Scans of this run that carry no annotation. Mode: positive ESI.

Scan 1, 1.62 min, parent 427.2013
86.0667	10
110.0434	10
120.0547	16
150.0681	64
166.0648	15
180.0815	19
182.0963	20
198.0932	36
216.1054	81
217.1082	13
244.0811	14
264.1099	11
265.1407	12
292.1044	12
343.1553	100
344.1586	28
373.1668	24
391.1774	29

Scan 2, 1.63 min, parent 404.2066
70.0328	9
86.0665	23
112.0599	15
134.0202	10
157.0832	10
175.0976	37
212.1110	9
225.1539	15
230.1221	19
256.0782	9
271.1617	11
288.1900	30
291.1173	100
292.1201	12
323.1852	13
345.1550	10
401.2797	12
404.2067	43

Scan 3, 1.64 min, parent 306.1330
130.0400	8
132.0559	6
144.0576	12
146.0365	41
159.0694	12
170.0384	5
188.0508	100
189.0537	11
205.0785	8

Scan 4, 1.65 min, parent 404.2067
86.0664	23
112.0598	15
132.0768	9
134.0211	14
164.0851	13
175.0974	35
212.1106	13
225.1544	13
230.1224	31
238.0661	9
271.1633	10
288.1901	33
291.1172	100
292.1216	10
323.1853	26
345.1570	13
371.2080	10
404.2064	48

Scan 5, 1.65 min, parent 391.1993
84.0503	8
86.0662	17
116.0440	14
120.0545	10
129.0771	20
136.0508	6
159.0690	7
164.0854	11
194.0979	6
212.1107	18
229.1374	6
230.1221	100
231.1257	13
242.0863	7
245.1698	14
307.1536	34
355.1770	33
373.1883	6

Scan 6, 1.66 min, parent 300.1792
70.0331	39
84.0504	24
86.0663	100
110.0444	22
116.0436	70
129.0775	19
132.0782	11
136.0380	15
141.0790	27
146.0372	22
157.1109	53
158.0951	12
169.0739	15
171.0954	10
188.0510	40
197.1091	11
222.1416	9
242.1606	12

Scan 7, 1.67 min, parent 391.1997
84.0500	10
86.0661	29
116.0433	16
120.0544	9
129.0772	24
136.0520	9
159.0679	6
164.0854	11
212.1102	20
213.1160	6
229.1371	5
230.1225	100
231.1262	11
245.1704	19
307.1533	30
355.1764	28
356.1794	6
373.1894	6

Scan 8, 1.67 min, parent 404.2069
86.0665	36
112.0598	15
116.0443	11
164.0853	25
175.0978	36
196.1150	13
212.1102	29
230.1222	51
245.1697	11
271.1628	12
288.1901	30
291.1170	100
292.1205	13
323.1852	46
345.1551	14
353.1976	11
371.2076	18
404.2066	46

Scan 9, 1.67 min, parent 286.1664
70.0334	22
84.0506	13
86.0307	17
86.0663	96
110.0440	11
113.0443	10
114.0284	15
116.0437	82
128.0556	22
129.0769	19
142.0997	31
143.0942	100
144.0560	11
153.1166	18
156.0564	22
181.1128	61
182.0978	24
224.1220	12

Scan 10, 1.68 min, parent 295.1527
91.0247	13
119.0226	18
120.0543	10
130.0401	4
136.0511	100
137.0546	8

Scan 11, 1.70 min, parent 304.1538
72.0488	8
86.0660	12
130.0395	8
132.0565	6
144.0569	9
146.0365	38
159.0690	9
170.0378	4
188.0508	100
189.0534	9
205.0779	11

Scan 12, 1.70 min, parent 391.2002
84.0503	12
86.0660	41
116.0440	18
120.0546	12
129.0769	41
132.0764	7
136.0510	8
159.0690	10
164.0857	14
188.0524	8
212.1096	21
230.1221	100
231.1271	15
242.0867	9
245.1707	35
307.1524	37
308.1561	10
355.1764	32

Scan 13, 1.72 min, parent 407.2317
86.0665	21
129.0769	12
136.0504	9
164.0850	46
194.0980	13
196.1139	26
210.0952	13
212.1099	35
230.1221	100
231.1245	13
245.1709	11
258.1172	8
277.1790	8
323.1850	79
324.1885	16
353.1968	14
371.2088	30
389.2197	8

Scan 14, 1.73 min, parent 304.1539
72.0490	11
86.0659	17
110.0443	5
130.0400	9
143.0929	5
144.0563	9
146.0369	39
147.0397	5
159.0693	11
188.0506	100
189.0537	8
205.0789	11

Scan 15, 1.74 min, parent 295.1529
91.0247	13
119.0232	20
120.0540	10
136.0509	100
137.0542	8

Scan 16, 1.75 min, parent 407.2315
86.0661	20
129.0773	10
136.0516	8
164.0855	50
168.0803	10
194.0980	16
196.1140	26
210.0939	14
212.1102	45
230.1221	100
231.1261	11
245.1702	13
277.1771	13
323.1856	90
324.1883	17
353.1967	16
371.2092	33
389.2191	9

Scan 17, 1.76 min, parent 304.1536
72.0482	12
86.0660	16
130.0408	7
132.0556	5
132.0773	5
143.0943	7
144.0565	9
146.0365	38
159.0693	8
170.0388	5
188.0506	100
189.0538	13
205.0785	10

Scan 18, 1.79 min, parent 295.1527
86.0664	4
91.0247	16
119.0226	19
120.0545	7
136.0512	100
137.0543	7

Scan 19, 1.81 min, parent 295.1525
91.0245	14
119.0228	20
120.0548	5
136.0509	100
137.0537	7

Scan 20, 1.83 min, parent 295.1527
91.0248	13
119.0230	19
120.0543	6
136.0512	100
137.0545	7

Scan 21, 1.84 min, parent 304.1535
70.0324	4
72.0487	17
86.0664	14
110.0451	5
118.0384	4
120.0542	5
130.0402	6
132.0551	6
143.0938	12
144.0564	10
146.0363	38
159.0703	13
170.0380	5
188.0507	100
189.0542	9
205.0796	8

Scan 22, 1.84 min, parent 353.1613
84.0502	28
86.0654	16
120.0544	5
129.0756	6
130.0611	86
136.0535	13
144.1140	10
148.9994	5
163.0173	19
164.9964	44
165.9997	7
166.0392	6
182.0719	15
188.0503	5
189.1402	100
190.1428	14
351.1812	5
353.1607	85

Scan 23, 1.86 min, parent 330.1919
70.0332	18
72.0486	13
74.0281	7
86.0661	57
101.0423	19
110.0430	10
116.0440	43
120.0542	12
128.0819	8
129.0773	10
132.0757	8
142.0983	19
143.0941	9
171.0903	23
173.1075	34
185.1447	14
187.1241	100
233.1337	10

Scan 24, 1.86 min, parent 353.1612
84.0501	40
86.0666	15
110.0444	7
116.0434	5
120.0540	8
129.0766	6
130.0611	75
131.0652	6
136.0591	17
149.0014	5
163.0166	23
164.9960	42
166.0380	5
182.0702	15
189.1395	100
190.1428	6
351.1809	6
353.1610	92

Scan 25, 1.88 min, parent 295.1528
91.0247	17
119.0228	19
136.0510	100
137.0545	9

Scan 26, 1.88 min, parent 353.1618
84.0505	34
86.0663	18
110.0443	5
120.0546	6
130.0611	85
136.0587	17
144.1149	7
148.9995	8
163.0181	19
164.9961	44
165.0334	5
166.0388	6
182.0710	16
189.1398	100
190.1438	6
241.1393	5
351.1821	9
353.1604	100

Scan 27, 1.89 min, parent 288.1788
70.0327	18
72.0485	27
84.0513	14
86.0665	88
111.0292	6
112.0604	8
116.0443	63
128.0554	10
128.0806	14
129.0768	74
143.0939	100
144.0965	8
153.1177	7
156.0581	11
181.1131	20
182.1002	7
183.0704	12
229.0816	7

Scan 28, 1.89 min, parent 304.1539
70.0330	6
72.0487	14
84.0502	4
86.0667	14
120.0545	6
129.0766	5
130.0391	6
132.0564	7
143.0947	14
144.0569	11
146.0362	34
147.0388	4
159.0696	19
170.0385	5
188.0508	100
189.0553	9
205.0790	8

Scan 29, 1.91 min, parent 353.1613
84.0506	32
86.0662	19
110.0425	5
120.0549	5
130.0607	79
131.0644	7
136.0589	24
143.0932	6
144.1147	9
148.9993	5
163.0175	19
164.9962	42
166.0384	8
182.0231	5
182.0704	14
189.1399	94
190.1432	9
353.1608	100

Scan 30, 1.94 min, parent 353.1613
84.0503	34
86.0666	12
95.0567	6
110.0442	5
120.0542	5
130.0610	76
131.0649	6
136.0588	21
143.0932	6
144.1143	8
149.0001	10
163.0182	11
164.9968	46
182.0700	11
189.1399	100
190.1427	11
351.1772	5
353.1602	96

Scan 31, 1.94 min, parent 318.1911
70.0327	8
72.0486	24
84.0504	9
86.0664	53
87.0259	5
114.0652	14
116.0437	31
120.0540	6
128.0809	18
129.0776	8
132.0759	5
159.0905	93
171.0770	19
171.1265	11
173.1075	100
174.1092	9

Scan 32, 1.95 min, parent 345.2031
72.0484	27
86.0662	100
97.9949	17
116.0438	50
127.0605	37
129.0769	15
132.0771	21
138.0671	15
141.0783	91
155.0950	82
166.0637	22
169.0761	36
173.0729	18
183.0926	45
186.1032	63
187.0885	33
200.1206	88
201.1055	39

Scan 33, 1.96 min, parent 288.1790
70.0325	19
72.0484	28
84.0509	8
86.0661	100
87.0708	5
112.0593	6
116.0439	59
128.0821	10
129.0772	87
143.0938	83
144.0553	5
144.0976	8
156.0585	15
168.0589	7
181.1137	5
182.0991	6
183.0715	14
229.0784	6

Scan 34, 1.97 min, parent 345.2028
70.0330	14
72.0485	32
86.0662	91
110.0439	18
116.0435	46
127.0614	48
129.0766	19
141.0783	100
152.0482	27
155.0951	62
166.0646	19
169.0762	38
173.0707	14
183.0923	49
186.1039	68
187.0893	41
200.1199	64
201.1042	33

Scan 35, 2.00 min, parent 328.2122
70.0325	42
72.0492	16
86.0666	100
110.0444	17
116.0439	89
118.0606	10
120.0540	17
123.0532	11
129.0758	11
173.1081	9
183.1289	43
185.1448	59
187.1244	37
215.1220	9
262.1383	12
280.1523	73
281.1538	13
326.1586	15

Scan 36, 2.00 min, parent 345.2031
72.0488	26
86.0664	100
116.0434	52
127.0601	39
132.0766	20
141.0778	97
142.0621	16
152.0480	29
155.0959	43
156.0784	17
166.0639	15
169.0762	43
183.0920	37
186.1036	82
187.0874	38
198.0574	15
200.1206	56
201.1060	36

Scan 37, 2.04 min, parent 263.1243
70.0325	6
72.0486	6
103.0261	13
116.0439	23
120.0545	100
121.0580	7

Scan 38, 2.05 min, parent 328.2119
70.0327	32
72.0484	16
84.0508	7
86.0661	100
110.0440	25
116.0439	98
120.0539	19
129.0758	11
166.0219	7
173.1072	10
183.1291	31
185.1446	69
187.1239	20
202.0799	8
213.1417	8
215.1216	9
280.1519	65
326.1590	10

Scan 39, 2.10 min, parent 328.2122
70.0328	25
72.0488	21
86.0661	100
110.0432	18
116.0439	86
117.0473	6
118.0601	8
120.0545	25
129.0764	10
136.0530	7
173.1073	8
183.1282	22
185.1443	72
187.1233	17
213.1411	8
215.1205	9
280.1519	24
281.1530	5

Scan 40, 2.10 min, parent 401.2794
70.0329	15
86.0660	40
110.0436	28
112.0592	33
116.0440	24
129.0761	12
140.0570	14
143.0938	13
157.0853	22
159.0902	14
183.1282	23
225.1540	56
271.1631	27
286.1379	42
288.1895	42
384.2517	31
399.2264	26
401.2790	100

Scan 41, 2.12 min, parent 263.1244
70.0329	6
103.0260	11
116.0439	25
120.0545	100
121.0577	7

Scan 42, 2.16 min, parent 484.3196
86.0665	42
110.0437	12
116.0442	21
129.0768	13
136.0507	15
157.0852	16
197.1089	10
211.1359	26
215.1223	9
216.0475	9
225.1539	26
233.0762	14
245.1709	28
253.1495	10
341.2550	12
387.2653	16
467.2922	11
484.3196	100

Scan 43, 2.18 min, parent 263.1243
70.0328	6
103.0262	12
116.0440	25
120.0545	100
121.0577	8

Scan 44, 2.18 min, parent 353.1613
84.0506	34
86.0664	15
130.0611	75
131.0646	4
136.0519	7
144.1144	7
163.0171	8
164.9965	45
189.1400	100
190.1431	9
353.1608	96

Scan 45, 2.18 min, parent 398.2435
86.0662	6
110.0439	37
140.1191	36
156.0539	62
166.0396	5
183.1290	35
205.1515	100
206.1539	14
232.1642	16
257.1244	5
261.1454	6
278.1729	15
292.2003	6
295.2004	9
321.1808	8
338.2088	32
339.2111	6
398.2422	5

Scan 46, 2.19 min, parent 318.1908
70.0324	4
72.0483	13
84.0503	5
86.0664	17
114.0646	14
116.0441	6
120.0547	5
159.0904	100
160.0939	6
173.1070	11
187.0877	4

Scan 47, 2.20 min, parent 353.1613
84.0504	30
86.0665	14
130.0609	83
131.0645	5
136.0516	5
144.1148	7
163.0168	7
164.9964	45
189.1400	100
190.1426	10
353.1607	96

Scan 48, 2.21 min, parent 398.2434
86.0663	4
110.0439	34
116.0440	4
140.1192	40
156.0541	58
183.1292	35
184.1322	4
205.1514	100
206.1544	15
232.1639	15
261.1456	5
278.1729	14
292.2009	5
295.2003	10
321.1809	7
338.2081	28
339.2117	5
398.2432	5

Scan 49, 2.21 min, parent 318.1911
72.0488	13
84.0504	4
86.0663	13
87.0249	4
114.0645	14
116.0440	4
129.0769	4
159.0905	100
160.0936	7
173.1076	8

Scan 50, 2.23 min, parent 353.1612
84.0503	31
86.0664	13
130.0611	76
131.0643	5
144.1146	8
163.0170	7
164.9964	45
189.1398	100
190.1429	8
353.1610	91

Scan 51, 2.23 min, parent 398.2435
86.0662	4
110.0439	32
140.1191	35
156.0539	57
157.0569	5
183.1290	33
205.1517	100
206.1546	15
232.1645	17
261.1456	6
278.1731	15
292.2003	6
295.1996	11
297.1153	5
321.1810	8
338.2080	31
339.2104	5
398.2431	5

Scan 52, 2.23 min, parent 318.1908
70.0330	4
72.0489	14
84.0504	8
86.0662	19
87.0249	5
114.0645	16
116.0440	7
120.0544	9
129.0762	9
159.0905	100
160.0939	6
173.1076	15

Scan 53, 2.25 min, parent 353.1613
84.0504	36
86.0664	15
130.0611	88
131.0640	6
136.0510	5
144.1148	8
163.0169	11
164.9965	50
189.1399	100
190.1436	9
351.1817	4
353.1610	99

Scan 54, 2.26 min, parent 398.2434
86.0665	5
110.0439	32
116.0437	5
140.1196	35
156.0543	60
183.1288	31
205.1515	100
206.1542	15
232.1646	18
261.1462	5
278.1726	16
292.1998	5
295.2000	12
297.1146	8
321.1811	6
338.2084	30
339.2103	5
398.2431	6

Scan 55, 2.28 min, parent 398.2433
86.0664	6
110.0439	37
116.0439	5
140.1193	36
156.0539	55
183.1291	34
205.1514	100
206.1539	14
232.1647	16
261.1445	6
278.1732	13
292.2006	6
295.2003	11
297.1144	8
321.1809	8
338.2079	31
339.2100	5
398.2429	6

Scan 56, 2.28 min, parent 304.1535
72.0484	18
84.0507	5
86.0665	13
129.0760	4
130.0402	6
132.0560	10
143.0942	19
144.0569	12
146.0363	37
159.0691	24
170.0389	6
188.0507	100
189.0537	10
205.0790	9

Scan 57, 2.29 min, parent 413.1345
86.0661	7
110.0441	5
116.0435	9
136.0372	100
137.0393	7
141.9954	5
143.0032	11
162.0193	75
163.0224	6
181.0770	7
186.0676	7
201.1045	5
281.0855	29
295.0985	15
313.1104	12
339.1505	11
354.1748	16
372.1861	23

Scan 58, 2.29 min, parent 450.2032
86.0666	100
110.0437	82
116.0441	22
120.0537	20
129.0772	18
136.0514	16
195.0679	24
201.1044	33
207.0951	25
229.1008	22
235.0905	19
245.1706	15
255.1202	18
267.0946	22
296.1222	15
314.1346	54
366.1933	24
378.1931	19

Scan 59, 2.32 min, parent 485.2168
86.0664	45
110.0439	33
116.0442	14
133.0362	41
136.0512	34
146.0365	20
162.0333	16
172.0541	22
174.0339	34
197.1095	14
202.0311	16
216.0480	53
233.0757	100
234.0788	17
235.1028	27
245.1700	39
267.0949	21
332.1504	22

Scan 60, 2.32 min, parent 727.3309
133.0355	17
136.0508	13
207.0948	17
216.0468	17
233.0757	100
234.0798	14
235.1033	7
246.1287	11
263.1255	7
332.1500	52
333.1527	13
353.1599	17
604.7579	12
605.2585	8
611.2835	11
611.7872	9
725.3506	7
727.3311	48

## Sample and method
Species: Clitopilus prunulus
Mass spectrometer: impact HD
Setting: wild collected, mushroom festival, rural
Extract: methanol
Material: mushroom fruiting body tissue
Data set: Mount Pisgah Mushrooms 2019 Samples
